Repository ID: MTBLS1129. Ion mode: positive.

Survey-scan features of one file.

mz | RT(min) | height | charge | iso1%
440.092 | 1.94 | 8.3e3 | 2 | 33
459.067 | 1.94 | 4.9e3 | - | -
480.074 | 1.94 | 4.4e3 | - | -
244.165 | 1.94 | 4.1e3 | - | -
357.246 | 1.94 | 3.9e3 | - | -
483.274 | 1.94 | 6.9e3 | 2 | 54
472.283 | 1.94 | 6.3e3 | 2 | 50
600.607 | 1.94 | 3.7e3 | 2 | 43
581.098 | 1.94 | 3.4e3 | 2 | 47
385.718 | 1.94 | 3.3e3 | - | -
308.686 | 1.94 | 3.2e3 | 2 | 48
285.169 | 1.95 | 4.6e3 | - | -
467.060 | 1.95 | 4.4e3 | 2 | 37
448.088 | 1.95 | 3.3e3 | - | -
459.600 | 1.96 | 8.2e3 | 2 | 41
478.574 | 1.96 | 5.1e3 | - | -
392.713 | 1.96 | 4.3e3 | 2 | 39
401.212 | 1.96 | 4.1e3 | - | -
240.102 | 1.96 | 1.4e4 | 1 | 16
262.083 | 1.96 | 4.2e3 | - | -
751.382 | 1.96 | 4.1e3 | - | -
250.093 | 1.97 | 3.7e4 | 1 | 10
398.178 | 1.97 | 5.7e3 | 2 | 34
342.165 | 1.97 | 5.4e3 | - | -
488.235 | 1.97 | 4.1e4 | 1 | 17
574.130 | 1.97 | 1.6e4 | 1 | 20
263.596 | 1.97 | 1.1e4 | 2 | 21
306.542 | 1.97 | 6.0e3 | 2 | 28
612.076 | 1.97 | 4.0e3 | - | -
305.087 | 1.98 | 7.5e3 | 1 | 13
509.219 | 1.99 | 6.0e3 | 2 | 54
265.080 | 1.99 | 5.1e3 | - | -
328.696 | 1.99 | 4.9e3 | 2 | 45
408.222 | 1.99 | 4.2e3 | 2 | 33
487.238 | 1.99 | 3.7e3 | 2 | 50
534.215 | 1.99 | 3.4e3 | 2 | 63
282.119 | 1.99 | 3.2e3 | - | -
601.767 | 2.01 | 6.5e3 | 2 | 48
612.755 | 2.01 | 4.9e3 | 2 | 65
365.208 | 2.01 | 1.6e4 | - | -
546.806 | 2.01 | 7.3e3 | 2 | 55
365.543 | 2.01 | 4.8e3 | - | -
316.055 | 2.02 | 2.7e4 | - | -
88.953 | 2.02 | 2.2e4 | - | -
88.023 | 2.02 | 8.6e3 | - | -
231.908 | 2.02 | 7.4e3 | - | -
280.096 | 2.02 | 6.6e3 | - | -
100.112 | 2.02 | 5.9e3 | - | -
77.038 | 2.02 | 5.8e3 | - | -
601.095 | 2.02 | 5.1e3 | - | -
101.950 | 2.02 | 4.4e3 | - | -
381.700 | 2.02 | 7.6e3 | 1 | 13
236.073 | 2.02 | 6.5e3 | - | -
185.022 | 2.03 | 1.3e4 | - | -
165.047 | 2.03 | 4.3e3 | - | -
427.228 | 2.04 | 6.8e3 | - | -
139.988 | 2.04 | 4.0e3 | - | -
337.198 | 2.05 | 3.7e3 | 2 | 35
259.153 | 2.05 | 4.2e3 | - | -
255.598 | 2.05 | 3.2e3 | - | -
472.241 | 2.06 | 1.6e4 | 1 | 24
247.128 | 2.06 | 4.8e3 | - | -
438.743 | 2.06 | 3.7e3 | - | -
276.181 | 2.07 | 1.1e4 | - | -
295.129 | 2.07 | 5.9e3 | - | -
360.201 | 2.08 | 7.9e3 | 3 | 63
395.905 | 2.08 | 3.3e3 | 3 | 64
318.167 | 2.08 | 8.1e3 | 2 | 34
279.092 | 2.09 | 6.4e3 | - | -
128.045 | 2.10 | 4.0e4 | - | -
139.985 | 2.10 | 3.7e3 | - | -
221.656 | 2.10 | 3.2e3 | - | -
195.122 | 2.11 | 9.0e3 | - | -
233.077 | 2.11 | 6.8e3 | - | -
202.014 | 2.14 | 6.9e3 | - | -
252.071 | 2.14 | 3.7e3 | - | -
128.019 | 2.15 | 2.1e4 | - | -
220.023 | 2.15 | 6.8e3 | - | -
118.122 | 2.15 | 6.3e3 | - | -
425.680 | 2.15 | 5.8e3 | - | -
274.965 | 2.15 | 4.2e3 | - | -
402.210 | 2.15 | 3.7e3 | 2 | 39
424.194 | 2.15 | 1.7e4 | 2 | 45
413.202 | 2.15 | 3.8e3 | 2 | 45
247.128 | 2.16 | 1.4e4 | 1 | 11
450.264 | 2.16 | 5.3e3 | 2 | 52
523.263 | 2.16 | 3.5e3 | 3 | 79
271.916 | 2.16 | 3.6e3 | - | -
347.192 | 2.17 | 5.0e3 | - | -
272.936 | 2.18 | 6.7e3 | - | -
70.013 | 2.19 | 6.3e3 | - | -
207.109 | 2.20 | 5.7e3 | - | -
389.238 | 2.20 | 4.1e3 | - | -
274.968 | 2.20 | 3.9e3 | - | -
279.092 | 2.21 | 6.3e3 | - | -
432.700 | 2.22 | 4.2e3 | 2 | 42
449.244 | 2.22 | 3.9e3 | - | -
228.100 | 2.22 | 9.1e3 | - | -
482.759 | 2.22 | 5.9e3 | - | -
334.159 | 2.22 | 5.3e3 | 1 | 28
